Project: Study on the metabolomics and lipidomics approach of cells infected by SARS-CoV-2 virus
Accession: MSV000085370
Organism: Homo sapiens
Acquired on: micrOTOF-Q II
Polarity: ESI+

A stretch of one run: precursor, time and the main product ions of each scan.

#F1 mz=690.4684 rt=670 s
ABUNDANT: 690.465
LESS ABUNDANT: 124.999
LOW ABUNDANCE: 98.982, 99.090, 104.102, 127.014, 184.068, 406.373, 503.297, 528.153, 645.422, 647.472, 666.107, 674.408, 675.455, 676.441, 686.757, 688.544

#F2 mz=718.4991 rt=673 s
ABUNDANT: 716.479, 718.495
LESS ABUNDANT: 125.000, 184.082, 359.242
LOW ABUNDANCE: 95.081, 98.975, 104.110, 284.275, 340.284, 416.167, 467.425, 504.338, 576.504, 625.670, 664.431, 665.432, 699.496

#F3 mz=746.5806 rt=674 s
ABUNDANT: 385.269, 603.535, 604.534, 744.545, 746.585
LESS ABUNDANT: 125.001, 184.088, 361.274, 364.253, 386.269, 387.288, 390.269, 605.520, 607.509, 608.506, 609.514, 684.464
LOW ABUNDANCE: 98.980

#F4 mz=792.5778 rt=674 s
ABUNDANT: 124.993, 792.579
LESS ABUNDANT: 98.979, 105.056, 107.080, 184.088, 339.292, 409.309, 651.525, 653.541, 655.571, 721.476, 731.307, 737.469, 759.549, 774.490, 780.551, 781.553

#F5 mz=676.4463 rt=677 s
ABUNDANT: 674.445, 676.451
LESS ABUNDANT: 98.977, 124.998, 184.072, 284.990, 610.466, 659.399, 660.443, 661.422
LOW ABUNDANCE: 104.096, 306.268, 333.275, 389.200, 424.333, 446.358, 460.263, 642.434

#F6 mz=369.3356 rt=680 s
ABUNDANT: 96.090, 105.056, 107.109, 109.100, 116.052, 120.087, 149.127, 153.149, 189.159, 261.236, 263.301, 265.014, 273.263, 287.276, 300.278, 343.258, 351.259, 367.304

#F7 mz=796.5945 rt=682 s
ABUNDANT: 796.594
LESS ABUNDANT: 124.998, 409.330
LOW ABUNDANCE: 86.094, 91.052, 184.072, 264.289, 406.761, 410.310, 677.360, 738.400, 738.627, 741.510, 781.545, 782.551, 785.632, 788.670, 792.933

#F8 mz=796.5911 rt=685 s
ABUNDANT: 796.591
LESS ABUNDANT: 124.997, 184.069, 655.551, 737.446
LOW ABUNDANCE: 86.085, 104.099, 288.189, 339.214, 388.290, 392.295, 411.164, 526.310, 607.687, 699.587, 738.504, 740.509, 746.426

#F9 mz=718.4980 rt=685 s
ABUNDANT: 716.485, 718.500
LESS ABUNDANT: 125.000
LOW ABUNDANCE: 88.914, 184.088, 281.159, 321.208, 361.220, 410.205, 504.299, 546.432, 581.480, 651.424, 699.584, 700.462, 702.482, 703.474, 716.957

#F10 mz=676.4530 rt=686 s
ABUNDANT: 674.438, 676.452
LESS ABUNDANT: 104.104, 125.000, 184.079
LOW ABUNDANCE: 109.110, 142.156, 162.905, 291.206, 347.005, 359.211, 371.223, 429.366, 535.441, 659.488, 660.472, 662.595, 674.630

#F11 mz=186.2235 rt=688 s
ABUNDANT: 128.141, 130.155
LESS ABUNDANT: 53.907

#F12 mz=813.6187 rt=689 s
ABUNDANT: 758.562, 813.612
LESS ABUNDANT: 124.991, 185.068, 273.086, 352.230, 441.112, 509.839, 707.848, 748.754, 759.750, 768.578, 781.590
LOW ABUNDANCE: 184.086, 418.993, 578.353, 692.486, 763.662

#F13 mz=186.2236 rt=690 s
ABUNDANT: 130.157
LESS ABUNDANT: 123.645, 128.150, 142.326, 186.221
LOW ABUNDANCE: 129.650, 133.703, 142.494

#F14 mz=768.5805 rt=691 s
ABUNDANT: 766.570, 768.581
LESS ABUNDANT: 98.984, 104.104, 125.001, 184.073, 625.502, 758.587
LOW ABUNDANCE: 125.996, 319.296, 394.663, 410.339, 624.506, 627.517, 629.540, 703.450, 754.514, 759.578

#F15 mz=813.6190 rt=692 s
ABUNDANT: 758.562, 813.626
LESS ABUNDANT: 104.114, 125.998, 185.126, 339.349, 393.364, 428.404, 439.118, 471.339, 618.401, 633.649, 658.512, 661.434, 675.524, 683.706, 759.580, 772.706

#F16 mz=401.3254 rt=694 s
ABUNDANT: 91.048, 95.048, 98.989, 123.080, 135.109, 277.204, 281.241, 283.250, 285.250, 293.171, 295.223, 299.263, 349.306, 355.243, 364.322, 365.295, 366.319, 367.321

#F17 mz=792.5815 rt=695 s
ABUNDANT: 184.068, 792.593
LESS ABUNDANT: 95.087, 104.103, 119.102, 125.005, 147.002, 158.118, 377.811, 402.320, 599.421, 624.452, 651.530, 652.528, 653.548, 762.697, 780.526, 781.532

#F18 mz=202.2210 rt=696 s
ABUNDANT: 100.108, 142.158
LESS ABUNDANT: 101.118, 143.160
LOW ABUNDANCE: 128.142, 142.044, 143.048, 164.193

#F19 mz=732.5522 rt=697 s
ABUNDANT: 730.526, 732.553
LESS ABUNDANT: 98.978, 124.997, 715.477, 717.490
LOW ABUNDANCE: 104.103, 105.097, 184.074, 339.288, 368.860, 607.639, 669.410, 713.556, 714.517, 716.508, 718.509, 729.449

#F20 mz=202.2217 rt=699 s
ABUNDANT: 100.109, 142.159
LESS ABUNDANT: 143.162
LOW ABUNDANCE: 101.107, 102.085, 104.874, 114.120, 142.072, 146.149, 184.201, 185.208, 202.223

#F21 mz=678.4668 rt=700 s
ABUNDANT: 124.996, 676.452
LESS ABUNDANT: 104.102, 184.077, 283.248, 339.289, 465.305, 513.814, 527.041, 659.470, 660.439, 663.424, 675.438
LOW ABUNDANCE: 98.978, 305.197, 329.296, 551.348, 649.389

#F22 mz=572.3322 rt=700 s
ABUNDANT: 124.995, 371.222, 572.329
LESS ABUNDANT: 102.074, 133.053, 184.076, 291.277, 300.158, 359.262, 371.384, 372.227, 397.290, 450.444, 465.193, 479.431, 513.237, 520.365, 557.488

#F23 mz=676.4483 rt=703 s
ABUNDANT: 124.999, 674.442, 676.457
LESS ABUNDANT: 98.983, 309.293, 659.414, 660.414, 661.438, 673.433
LOW ABUNDANCE: 184.091, 278.233, 367.188, 378.321, 445.276, 471.299, 489.152, 594.358, 662.443

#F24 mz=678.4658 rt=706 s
ABUNDANT: 676.460, 678.465
LESS ABUNDANT: 124.997, 184.070, 536.413, 659.405, 660.430, 661.442, 662.431
LOW ABUNDANCE: 119.120, 279.151, 376.189, 406.348, 423.306, 607.383, 654.834, 663.439, 675.434

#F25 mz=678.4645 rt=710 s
ABUNDANT: 661.451, 676.452, 678.471
LESS ABUNDANT: 125.003, 295.877, 388.275, 395.187, 615.377, 636.355, 659.410, 660.418, 663.426, 666.891
LOW ABUNDANCE: 115.067, 331.239, 441.168, 498.121, 630.478

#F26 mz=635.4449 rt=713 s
ABUNDANT: 125.006, 174.133, 282.261, 284.706, 395.253, 429.273, 435.312, 468.306, 470.336, 511.359, 531.294, 533.386, 576.377, 618.445, 619.419, 619.554, 628.465, 633.436

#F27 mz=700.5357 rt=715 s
ABUNDANT: 125.005, 291.209, 371.094, 503.311, 683.537, 684.530, 685.503, 698.432
LESS ABUNDANT: 285.020, 299.056, 309.262, 353.207, 358.339, 397.232, 400.794, 493.323, 527.181, 644.448

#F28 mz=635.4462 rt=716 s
ABUNDANT: 95.077, 97.063, 107.079, 124.997, 156.167, 309.280, 339.285, 395.261, 408.174, 476.295, 480.276, 528.346, 586.393, 617.406, 619.398, 620.428, 626.423, 633.439

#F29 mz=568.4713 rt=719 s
ABUNDANT: 313.321, 327.202, 371.227, 463.393, 551.451
LESS ABUNDANT: 124.994, 133.077, 239.162, 283.185, 358.336, 360.289, 372.221, 382.280, 408.239, 449.354, 552.455, 553.412, 566.337

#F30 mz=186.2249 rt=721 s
ABUNDANT: 130.157, 131.157
LESS ABUNDANT: 110.845
LOW ABUNDANCE: 131.080, 140.006

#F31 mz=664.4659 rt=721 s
ABUNDANT: 101.063, 137.099, 276.145, 279.136, 291.214, 319.219, 327.120, 377.269, 395.286, 466.338, 470.339, 478.334, 493.339, 537.320, 584.368, 586.412, 649.433, 650.458

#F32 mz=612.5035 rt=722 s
ABUNDANT: 277.224, 279.232, 285.011, 299.060, 313.303, 355.070, 356.059, 371.231, 415.248, 416.028, 418.986, 559.466, 577.483, 582.239, 595.487, 596.472, 597.215, 610.184

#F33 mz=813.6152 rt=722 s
ABUNDANT: 113.091, 117.087, 146.973, 184.061, 332.961, 365.281, 424.320, 531.896, 644.430, 716.985, 717.602, 757.427, 758.587, 767.055, 781.593, 799.877, 803.571, 813.607

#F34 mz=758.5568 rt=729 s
ABUNDANT: 758.566
LESS ABUNDANT: 124.999
LOW ABUNDANCE: 66.011, 104.106, 184.065, 255.094, 299.057, 395.257, 402.936, 427.047, 500.865, 564.089, 727.466, 745.184, 754.283, 754.999, 755.562, 756.855

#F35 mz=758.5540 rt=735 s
ABUNDANT: 124.998, 184.073, 629.895
LESS ABUNDANT: 95.080, 98.974, 104.125, 184.146, 230.173, 268.719, 345.967, 407.282, 443.263, 502.322, 652.362, 656.452, 755.392, 756.528, 756.730

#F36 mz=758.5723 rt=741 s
ABUNDANT: 758.567
LOW ABUNDANCE: 104.112, 108.116, 125.002, 184.078, 185.078, 359.047, 384.963, 475.323, 497.336, 551.887, 658.569, 730.490, 730.931, 752.118, 754.003, 754.419, 755.062

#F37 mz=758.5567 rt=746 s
ABUNDANT: 758.565
LESS ABUNDANT: 124.997
LOW ABUNDANCE: 98.980, 104.103, 184.068, 496.321, 498.071, 534.690, 537.661, 546.161, 572.566, 663.846, 754.075, 755.568, 755.820, 755.971, 756.530, 756.754

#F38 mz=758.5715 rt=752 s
ABUNDANT: 758.565
LOW ABUNDANCE: 98.986, 124.914, 124.999, 184.069, 283.283, 522.359, 672.466, 753.095, 754.170, 754.648, 755.234, 755.787, 756.551

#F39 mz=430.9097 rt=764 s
ABUNDANT: 90.971, 158.968, 294.933, 295.033
LESS ABUNDANT: 176.993, 293.726, 336.237

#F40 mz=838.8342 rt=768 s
ABUNDANT: 430.907, 431.916
LESS ABUNDANT: 158.969, 294.942, 432.906
LOW ABUNDANCE: 115.155, 295.732, 296.947, 307.207, 362.946, 430.475, 431.321, 432.049, 460.910, 566.877, 706.405, 770.848, 818.158

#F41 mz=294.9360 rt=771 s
ABUNDANT: 158.962
LESS ABUNDANT: 49.832, 261.141, 282.440
LOW ABUNDANCE: 93.896

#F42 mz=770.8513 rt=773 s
ABUNDANT: 362.926, 430.910
LESS ABUNDANT: 294.934, 363.929
LOW ABUNDANCE: 158.959, 223.876, 361.127, 361.342, 363.311, 364.999, 365.104, 378.672, 431.091, 431.923, 471.912, 530.523, 540.907

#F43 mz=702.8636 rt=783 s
ABUNDANT: 430.914
LESS ABUNDANT: 158.963, 294.937, 431.915
LOW ABUNDANCE: 295.947, 432.922

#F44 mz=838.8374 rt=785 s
ABUNDANT: 430.910, 431.919
LESS ABUNDANT: 432.915, 566.885
LOW ABUNDANCE: 158.973, 160.958, 294.937, 295.952, 362.914, 567.879

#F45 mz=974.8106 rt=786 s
ABUNDANT: 430.913
LESS ABUNDANT: 431.921, 432.921, 702.854
LOW ABUNDANCE: 158.962, 200.001, 344.915, 430.668, 431.445, 432.176, 433.923, 448.927, 506.215, 566.885, 567.096, 567.876, 703.855, 838.825

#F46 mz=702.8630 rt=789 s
ABUNDANT: 430.912
LESS ABUNDANT: 158.966, 294.937, 431.914
LOW ABUNDANCE: 431.505

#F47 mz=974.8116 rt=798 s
ABUNDANT: 430.914, 431.919
LESS ABUNDANT: 158.957, 432.919, 566.885, 702.853
LOW ABUNDANCE: 294.944, 296.945, 362.382, 430.738, 471.933, 567.879, 568.925, 703.853, 704.857, 801.383, 838.811, 839.825

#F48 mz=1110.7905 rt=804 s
ABUNDANT: 430.913, 566.886, 702.869, 838.839
LESS ABUNDANT: 158.963, 431.914, 839.841, 974.822
LOW ABUNDANCE: 294.937, 432.930, 448.926, 567.904, 568.899, 703.857, 704.895, 840.851, 975.798, 976.780

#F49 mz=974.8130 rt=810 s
ABUNDANT: 430.913, 431.915
LESS ABUNDANT: 432.913, 702.847
LOW ABUNDANCE: 158.962, 430.526, 430.676, 431.322, 472.931, 566.881, 567.899, 604.816, 703.849, 725.406, 727.459, 838.802, 911.380, 965.542

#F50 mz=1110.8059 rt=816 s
ABUNDANT: 430.912, 566.888, 702.861, 838.835
LESS ABUNDANT: 158.963, 294.941, 839.839, 974.810
LOW ABUNDANCE: 362.924, 431.907, 567.098, 567.893, 568.902, 703.860, 840.847

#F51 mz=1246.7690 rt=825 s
ABUNDANT: 430.912, 702.862, 974.807
LESS ABUNDANT: 158.964, 294.943, 431.919, 703.858, 838.843
LOW ABUNDANCE: 295.043, 362.925, 432.924, 566.885, 839.863, 975.092, 975.826, 976.824, 1110.791, 1111.803

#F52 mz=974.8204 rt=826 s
ABUNDANT: 430.911, 431.911
LESS ABUNDANT: 158.960, 432.919, 566.892, 702.875
LOW ABUNDANCE: 258.237, 294.934, 432.085, 432.511, 439.273, 567.880, 568.897, 703.849, 704.050, 838.853

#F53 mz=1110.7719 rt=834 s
ABUNDANT: 430.913, 566.884, 702.861, 838.836
LESS ABUNDANT: 158.966, 431.910, 839.842, 974.815
LOW ABUNDANCE: 294.944, 428.734, 432.913, 509.621, 567.909, 703.065, 703.859, 840.114, 840.846, 841.842

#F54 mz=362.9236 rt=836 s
ABUNDANT: 117.068, 234.932, 360.880, 361.165

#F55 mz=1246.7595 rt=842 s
ABUNDANT: 430.915, 702.858, 838.836, 974.810
LESS ABUNDANT: 158.962, 294.935, 431.921, 975.814, 1110.793
LOW ABUNDANCE: 362.924, 432.909, 566.887, 703.064, 703.875, 839.850, 976.845, 1111.799, 1246.766

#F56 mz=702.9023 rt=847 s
ABUNDANT: 430.911
LESS ABUNDANT: 158.962, 294.938, 431.914
LOW ABUNDANCE: 432.923, 471.932

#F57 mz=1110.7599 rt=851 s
ABUNDANT: 430.913, 566.888, 702.862, 838.835
LESS ABUNDANT: 158.962, 431.914, 839.838
LOW ABUNDANCE: 294.938, 362.927, 432.929, 567.898, 703.869, 839.076, 840.837, 974.813

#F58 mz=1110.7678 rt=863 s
ABUNDANT: 430.913, 566.888, 702.858, 838.838
LESS ABUNDANT: 158.963, 294.939, 431.914, 839.846
LOW ABUNDANCE: 362.930, 428.701, 430.769, 433.918, 567.883, 634.885, 703.850, 840.841, 974.815, 975.797

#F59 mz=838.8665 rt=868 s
ABUNDANT: 430.911, 431.916
LESS ABUNDANT: 158.969, 432.916
LOW ABUNDANCE: 159.973, 265.161, 294.932, 336.918, 406.353, 430.751, 566.897, 567.892, 641.327, 679.274

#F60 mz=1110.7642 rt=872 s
ABUNDANT: 430.915, 566.886, 702.862, 838.835
LESS ABUNDANT: 158.966, 839.843, 974.820
LOW ABUNDANCE: 294.932, 362.930, 431.920, 432.912, 567.897, 703.877, 704.867, 839.079, 840.843, 975.819, 1110.769

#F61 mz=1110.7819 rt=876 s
ABUNDANT: 430.913, 566.886, 702.865, 838.835
LESS ABUNDANT: 158.963, 431.912, 839.845, 974.804
LOW ABUNDANCE: 294.945, 567.903, 703.865, 840.836, 975.801

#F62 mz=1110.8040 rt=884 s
ABUNDANT: 430.914, 566.887, 702.862, 838.834
LESS ABUNDANT: 158.965, 431.914, 839.837
LOW ABUNDANCE: 294.942, 567.895, 568.878, 703.863, 839.156, 840.842, 974.800, 975.797

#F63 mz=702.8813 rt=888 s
ABUNDANT: 430.913
LESS ABUNDANT: 158.963, 294.941, 431.914
LOW ABUNDANCE: 432.905, 471.930

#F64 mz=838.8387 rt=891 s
ABUNDANT: 430.914, 431.917
LESS ABUNDANT: 158.964, 432.918, 566.870
LOW ABUNDANCE: 294.928, 326.268, 362.940, 560.934, 567.905, 568.867, 621.777, 639.096, 739.085, 838.833

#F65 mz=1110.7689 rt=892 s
ABUNDANT: 430.915, 566.890, 838.835
LESS ABUNDANT: 158.964, 431.916, 702.864, 839.836, 974.822
LOW ABUNDANCE: 294.937, 567.879, 568.900, 703.870, 704.882, 840.847, 975.820

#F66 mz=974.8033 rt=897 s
ABUNDANT: 430.913, 431.920
LESS ABUNDANT: 432.912, 702.850
LOW ABUNDANCE: 158.954, 294.935, 433.918, 523.169, 566.894, 567.885, 703.867, 704.849, 838.829

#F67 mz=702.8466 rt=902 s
ABUNDANT: 430.914
LESS ABUNDANT: 158.965, 294.939, 431.918
LOW ABUNDANCE: 432.916, 471.965

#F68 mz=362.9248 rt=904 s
ABUNDANT: 90.973, 91.048, 158.965, 294.922, 295.962, 361.209
LESS ABUNDANT: 75.995, 115.050, 164.027, 175.955, 228.200, 287.979, 302.003, 320.016, 345.177, 346.345, 360.844

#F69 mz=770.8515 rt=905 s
ABUNDANT: 294.943, 362.927, 758.568, 768.590
LESS ABUNDANT: 158.965, 403.944, 430.919, 431.075, 431.902, 566.879, 629.534, 633.550, 755.609, 759.564, 760.588
LOW ABUNDANCE: 363.926, 498.896, 630.532

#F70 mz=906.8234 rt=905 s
ABUNDANT: 57.903, 283.007, 294.239, 302.953, 364.989, 393.907, 478.332, 502.259, 540.879, 560.264, 638.411, 649.506, 650.520, 684.965, 685.109, 706.508, 776.489, 863.885

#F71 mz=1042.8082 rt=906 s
ABUNDANT: 362.933, 363.926, 450.333, 471.108, 498.904, 502.345, 566.914, 617.891, 634.855, 668.985, 702.882, 770.870, 780.526, 826.031, 838.829, 910.526, 910.891, 914.870

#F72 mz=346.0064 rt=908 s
ABUNDANT: 97.071, 111.085, 112.098, 258.030, 302.016, 303.016
LESS ABUNDANT: 98.078, 99.086, 99.953, 100.089, 100.957, 113.102, 113.974, 116.982, 132.969, 174.013, 259.020, 284.037

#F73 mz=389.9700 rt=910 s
ABUNDANT: 273.968, 291.978, 301.996, 345.985, 346.981
LESS ABUNDANT: 132.000, 204.971, 270.227, 274.946, 279.004, 292.960, 303.213, 317.042, 317.960, 319.997, 323.334, 343.987, 377.986

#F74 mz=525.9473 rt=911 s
ABUNDANT: 345.989, 389.973
LESS ABUNDANT: 302.000, 346.982, 354.966, 387.978, 390.974, 420.961, 481.943, 524.361, 525.954
LOW ABUNDANCE: 135.920, 279.002, 291.967, 327.989, 391.999, 411.967, 479.952
